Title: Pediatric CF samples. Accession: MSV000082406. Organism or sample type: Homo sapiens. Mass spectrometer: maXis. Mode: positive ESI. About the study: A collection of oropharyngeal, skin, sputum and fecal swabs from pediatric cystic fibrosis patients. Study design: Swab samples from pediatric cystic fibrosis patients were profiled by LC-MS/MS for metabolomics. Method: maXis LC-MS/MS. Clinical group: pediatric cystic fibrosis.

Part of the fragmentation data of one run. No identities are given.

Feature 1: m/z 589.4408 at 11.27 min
minor [4-15%]: 111.1098, 147.1135, 159.1160, 198.9938, 227.1960, 235.1608, 251.1274, 274.1533, 277.1363, 303.1962, 337.0973, 531.3508, 532.3703, 533.3266, 587.5367
major [15-50%]: 180.9863
dominant [>50%]: 587.4268, 589.4397

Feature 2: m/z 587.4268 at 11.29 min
minor [4-15%]: 93.0662, 119.0823, 167.1049, 193.1257, 210.1153, 277.1346, 301.1688, 333.2010, 337.1960, 395.3829, 396.3670, 521.4332, 531.3865, 585.4476
major [15-50%]: 209.1163, 305.1686, 307.2604
dominant [>50%]: 587.4279

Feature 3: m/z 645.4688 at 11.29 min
minor [4-15%]: 186.1252, 233.1711, 291.2152, 337.1053, 503.3207, 506.3351, 620.4002, 621.4163, 622.4145, 625.4584
major [15-50%]: 157.1169, 175.1252, 333.1685, 389.2484, 447.2835, 505.3340
dominant [>50%]: 643.4868, 645.4653

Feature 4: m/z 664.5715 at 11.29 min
minor [4-15%]: 177.1085, 207.0594, 262.2499, 268.1574, 271.2295, 309.2886, 325.1978, 383.2120, 661.4604, 661.5012, 662.5361
major [15-50%]: 228.2019, 283.2625, 311.2957, 365.1273, 599.4699, 662.4713
dominant [>50%]: 227.1964

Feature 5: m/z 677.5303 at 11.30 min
minor [4-15%]: 338.1051, 361.2349, 677.5356
major [15-50%]: 337.1031, 366.1377
dominant [>50%]: 365.1336

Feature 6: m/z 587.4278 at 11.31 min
minor [4-15%]: 101.0182, 147.0821, 149.0897, 250.1131, 275.0262, 303.1966, 305.1793, 307.2627, 308.2635, 311.2361, 323.2465, 329.2064, 331.2230, 333.1990, 337.1070, 367.3284, 585.4484
dominant [>50%]: 587.4262

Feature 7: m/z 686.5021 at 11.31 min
minor [4-15%]: 399.2104, 403.2336, 527.4086, 684.5322
major [15-50%]: 402.2295, 686.5034
dominant [>50%]: 401.2284

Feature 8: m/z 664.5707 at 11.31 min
minor [4-15%]: 159.0750, 207.1289, 233.1730, 325.1958, 361.2364, 496.8241, 597.4297, 661.5027, 661.5573
major [15-50%]: 228.2037, 283.2635, 309.2753, 311.2988, 312.3005, 343.2152, 365.1309, 661.4603
dominant [>50%]: 227.1971

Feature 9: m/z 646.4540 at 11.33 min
major [15-50%]: 115.0710, 157.1201, 175.1280, 233.1722, 291.2143, 331.2042, 363.2607, 389.2504, 390.2503, 409.2661, 447.2894, 505.3339, 563.3786, 564.3744, 621.4189, 643.4888, 644.4873
dominant [>50%]: 337.1021

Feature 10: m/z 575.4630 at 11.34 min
minor [4-15%]: 109.0979, 110.1009, 161.1327, 227.1989, 228.2056, 263.1176, 301.0634, 311.2894, 320.2155, 338.1081, 354.3068, 443.3536, 573.4263
major [15-50%]: 261.1083, 319.2216, 365.1353
dominant [>50%]: 337.1007, 575.4678

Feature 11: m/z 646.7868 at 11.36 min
minor [4-15%]: 157.1177, 175.1319, 233.1698, 273.1854, 291.2086, 302.2059, 389.2475, 409.7660, 438.2891, 447.2967, 503.3203, 563.3695, 621.4283, 644.4927
major [15-50%]: 115.0716, 117.0863, 505.3323
dominant [>50%]: 337.1012

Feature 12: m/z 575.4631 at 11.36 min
minor [4-15%]: 109.0576, 109.0956, 170.1254, 179.1434, 207.1001, 259.1248, 262.1498, 291.1916, 320.2229, 338.1062, 366.1353, 573.4508, 573.4824
major [15-50%]: 227.1950, 319.2234, 337.1040, 365.1377
dominant [>50%]: 575.4636
